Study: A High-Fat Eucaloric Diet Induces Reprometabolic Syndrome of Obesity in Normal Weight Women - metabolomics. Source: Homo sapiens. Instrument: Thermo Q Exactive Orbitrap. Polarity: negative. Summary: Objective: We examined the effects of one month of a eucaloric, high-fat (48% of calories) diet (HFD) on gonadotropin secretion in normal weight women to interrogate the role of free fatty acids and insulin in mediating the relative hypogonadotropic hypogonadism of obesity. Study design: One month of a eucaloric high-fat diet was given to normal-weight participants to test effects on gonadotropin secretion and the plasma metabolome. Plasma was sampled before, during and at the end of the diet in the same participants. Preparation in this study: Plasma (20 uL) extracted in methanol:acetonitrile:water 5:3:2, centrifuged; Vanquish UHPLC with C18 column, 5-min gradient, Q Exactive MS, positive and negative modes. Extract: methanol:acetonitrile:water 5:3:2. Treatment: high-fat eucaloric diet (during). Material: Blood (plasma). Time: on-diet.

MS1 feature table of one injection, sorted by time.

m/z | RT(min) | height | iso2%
199.098 | 3.72 | 1.0e5 | -
185.070 | 3.72 | 9.1e4 | -
156.038 | 3.72 | 8.4e4 | -
111.038 | 3.72 | 8.4e4 | -
320.138 | 3.72 | 7.4e4 | -
244.084 | 3.73 | 1.0e5 | -
687.579 | 3.73 | 6.9e4 | -
294.111 | 3.73 | 5.9e4 | -
277.096 | 3.74 | 1.4e5 | -
268.132 | 3.74 | 1.0e5 | -
137.082 | 3.74 | 9.6e4 | -
213.078 | 3.74 | 8.7e4 | -
236.094 | 3.74 | 8.3e4 | -
723.498 | 3.74 | 1.4e5 | -
106.045 | 3.74 | 1.3e5 | -
890.465 | 3.74 | 1.3e5 | -
346.993 | 3.74 | 1.3e5 | -
307.143 | 3.74 | 1.3e5 | -
862.434 | 3.74 | 1.3e5 | -
106.046 | 3.74 | 9.7e4 | -
866.465 | 3.74 | 9.6e4 | -
284.127 | 3.74 | 9.5e4 | -
201.097 | 3.74 | 7.9e4 | -
296.127 | 3.74 | 7.8e4 | -
134.048 | 3.74 | 7.7e4 | -
534.409 | 3.74 | 7.7e4 | -
673.481 | 3.74 | 7.3e4 | -
215.093 | 3.74 | 7.1e4 | -
595.495 | 3.75 | 1.0e5 | -
885.549 | 3.75 | 9.4e4 | -
87.839 | 3.75 | 9.1e4 | -
284.268 | 3.75 | 7.3e4 | -
176.065 | 3.75 | 6.9e4 | -
196.072 | 3.75 | 6.0e4 | -
211.082 | 3.75 | 5.8e4 | -
246.100 | 3.75 | 8.4e4 | -
106.048 | 3.75 | 8.1e4 | -
238.110 | 3.75 | 6.9e4 | -
96.044 | 3.75 | 6.0e4 | -
176.082 | 3.76 | 1.6e5 | -
288.073 | 3.76 | 1.5e5 | -
112.050 | 3.76 | 1.3e5 | -
152.082 | 3.76 | 1.2e5 | -
179.093 | 3.76 | 1.2e5 | -
192.077 | 3.76 | 1.2e5 | -
242.105 | 3.76 | 1.2e5 | -
180.077 | 3.76 | 1.2e5 | -
240.089 | 3.76 | 1.1e5 | -
137.071 | 3.76 | 9.8e4 | -
207.088 | 3.76 | 9.7e4 | -
151.070 | 3.76 | 9.5e4 | -
259.095 | 3.76 | 9.1e4 | -
190.061 | 3.76 | 9.0e4 | -
147.055 | 3.76 | 8.9e4 | -
84.724 | 3.76 | 8.6e4 | -
148.087 | 3.76 | 8.4e4 | -
124.058 | 3.76 | 8.3e4 | -
141.066 | 3.76 | 8.2e4 | -
162.086 | 3.76 | 8.1e4 | -
147.074 | 3.76 | 7.8e4 | -
168.077 | 3.76 | 7.8e4 | -
113.071 | 3.76 | 6.9e4 | -
258.100 | 3.76 | 6.3e4 | -
751.549 | 3.76 | 9.1e4 | -
85.173 | 3.77 | 6.9e4 | -
810.509 | 3.77 | 5.8e4 | -
86.062 | 3.77 | 4.5e4 | -
738.509 | 3.78 | 3.2e5 | 17
750.546 | 3.78 | 2.1e5 | -
87.839 | 3.78 | 1.4e5 | -
84.725 | 3.78 | 1.2e5 | -
724.529 | 3.78 | 8.2e4 | -
238.913 | 3.78 | 6.9e4 | -
453.271 | 3.78 | 6.3e4 | -
87.951 | 3.78 | 6.2e4 | -
838.538 | 3.78 | 5.9e4 | -
82.947 | 3.78 | 5.9e4 | -
84.836 | 3.78 | 5.4e4 | -
786.508 | 3.78 | 5.3e4 | -
742.540 | 3.78 | 5.3e4 | -
403.325 | 3.78 | 4.9e4 | -
119.932 | 3.78 | 3.2e4 | -
256.846 | 3.79 | 3.5e5 | -
285.083 | 3.79 | 3.5e5 | -
351.203 | 3.79 | 1.6e5 | -
470.152 | 3.79 | 1.4e5 | -
826.561 | 3.79 | 9.3e4 | -
201.906 | 3.79 | 8.9e4 | -
257.847 | 3.79 | 8.6e4 | -
858.527 | 3.79 | 8.5e4 | -
830.495 | 3.79 | 8.2e4 | -
185.915 | 3.79 | 6.6e4 | -
102.955 | 3.79 | 6.3e4 | -
272.821 | 3.79 | 5.6e4 | -
207.105 | 3.79 | 5.5e4 | -
129.975 | 3.79 | 5.4e4 | -
173.056 | 3.79 | 2.2e5 | -
180.972 | 3.79 | 1.8e5 | -
387.115 | 3.79 | 1.7e5 | -
145.922 | 3.79 | 1.6e5 | -
116.034 | 3.79 | 1.5e5 | -
828.577 | 3.79 | 1.2e5 | -
248.960 | 3.79 | 1.1e5 | -
102.018 | 3.79 | 7.2e4 | -
262.976 | 3.79 | 7.0e4 | -
142.928 | 3.79 | 6.6e4 | -
722.425 | 3.79 | 6.5e4 | -
252.903 | 3.79 | 6.2e4 | -
848.545 | 3.79 | 4.9e4 | -
478.294 | 3.80 | 3.0e5 | -
524.279 | 3.80 | 2.8e5 | -
342.000 | 3.80 | 2.7e5 | -
101.932 | 3.80 | 2.3e5 | -
128.958 | 3.80 | 1.9e5 | -
227.960 | 3.80 | 1.8e5 | -
461.965 | 3.80 | 1.6e5 | -
564.331 | 3.80 | 1.5e5 | -
476.279 | 3.80 | 1.3e5 | -
98.938 | 3.80 | 1.2e5 | -
748.569 | 3.80 | 1.2e5 | -
634.336 | 3.80 | 1.1e5 | -
194.988 | 3.80 | 8.7e4 | -
105.018 | 3.80 | 8.3e4 | -
341.109 | 3.80 | 8.2e4 | -
159.040 | 3.80 | 7.2e4 | -
137.023 | 3.80 | 6.9e4 | -
174.886 | 3.80 | 6.2e4 | -
99.007 | 3.80 | 5.5e4 | -
538.316 | 3.80 | 4.8e4 | -
824.546 | 3.80 | 4.6e4 | -
239.078 | 3.80 | 3.4e5 | -
298.070 | 3.80 | 7.8e4 | -
203.082 | 3.80 | 7.5e4 | -
183.934 | 3.80 | 7.2e4 | -
171.102 | 3.80 | 5.9e4 | -
480.311 | 3.80 | 5.9e4 | -
117.054 | 3.80 | 5.5e4 | -
131.070 | 3.80 | 5.4e4 | -
624.353 | 3.80 | 5.3e4 | -
241.144 | 3.80 | 4.7e4 | -
125.023 | 3.80 | 4.3e4 | -
157.900 | 3.80 | 4.2e4 | -
165.018 | 3.81 | 1.1e5 | -
880.512 | 3.81 | 5.6e4 | -
221.082 | 3.81 | 5.0e4 | -
720.411 | 3.81 | 4.7e4 | -
437.268 | 3.81 | 4.5e4 | -
138.018 | 3.81 | 3.4e4 | -
348.000 | 3.81 | 3.3e5 | -
348.998 | 3.81 | 3.2e5 | -
172.997 | 3.81 | 3.0e5 | -
747.567 | 3.81 | 2.8e5 | -
761.582 | 3.81 | 1.6e5 | -
589.335 | 3.81 | 1.6e5 | -
816.578 | 3.81 | 1.6e5 | -
882.530 | 3.81 | 1.4e5 | -
306.077 | 3.81 | 1.3e5 | -
517.245 | 3.81 | 1.2e5 | -
528.310 | 3.81 | 1.2e5 | -
155.990 | 3.81 | 1.0e5 | -
221.121 | 3.81 | 1.0e5 | -
638.368 | 3.81 | 1.0e5 | -
525.282 | 3.81 | 9.7e4 | -
638.278 | 3.81 | 8.7e4 | -
745.551 | 3.81 | 8.2e4 | -
578.347 | 3.81 | 6.9e4 | -
652.384 | 3.81 | 6.4e4 | -
857.676 | 3.81 | 6.2e4 | -
708.410 | 3.81 | 5.9e4 | -
368.985 | 3.81 | 5.7e4 | -
666.400 | 3.81 | 5.3e4 | -
854.497 | 3.81 | 5.2e4 | -
664.348 | 3.81 | 4.7e4 | -
878.499 | 3.81 | 4.6e4 | -
794.935 | 3.81 | 4.5e4 | -
680.379 | 3.81 | 4.5e4 | -
648.350 | 3.81 | 4.3e4 | -
609.323 | 3.81 | 4.2e4 | -
842.592 | 3.81 | 4.2e4 | -
146.024 | 3.81 | 4.1e4 | -
602.347 | 3.82 | 2.4e5 | -
117.018 | 3.82 | 1.7e5 | -
215.009 | 3.82 | 1.0e5 | -
506.325 | 3.82 | 9.2e4 | -
351.998 | 3.82 | 8.8e4 | -
115.002 | 3.82 | 5.7e4 | -
704.378 | 3.82 | 5.2e4 | -
353.996 | 3.82 | 4.1e4 | -
664.384 | 3.82 | 4.0e4 | -
149.035 | 3.82 | 3.4e4 | -
156.944 | 3.82 | 1.3e5 | -
145.032 | 3.82 | 1.0e5 | -
142.974 | 3.82 | 9.6e4 | -
156.990 | 3.82 | 7.8e4 | -
198.931 | 3.82 | 6.8e4 | -
241.092 | 3.82 | 6.3e4 | -
102.931 | 3.82 | 6.0e4 | -
217.046 | 3.82 | 4.6e4 | -
235.974 | 3.83 | 2.8e5 | -
272.883 | 3.83 | 2.6e5 | -
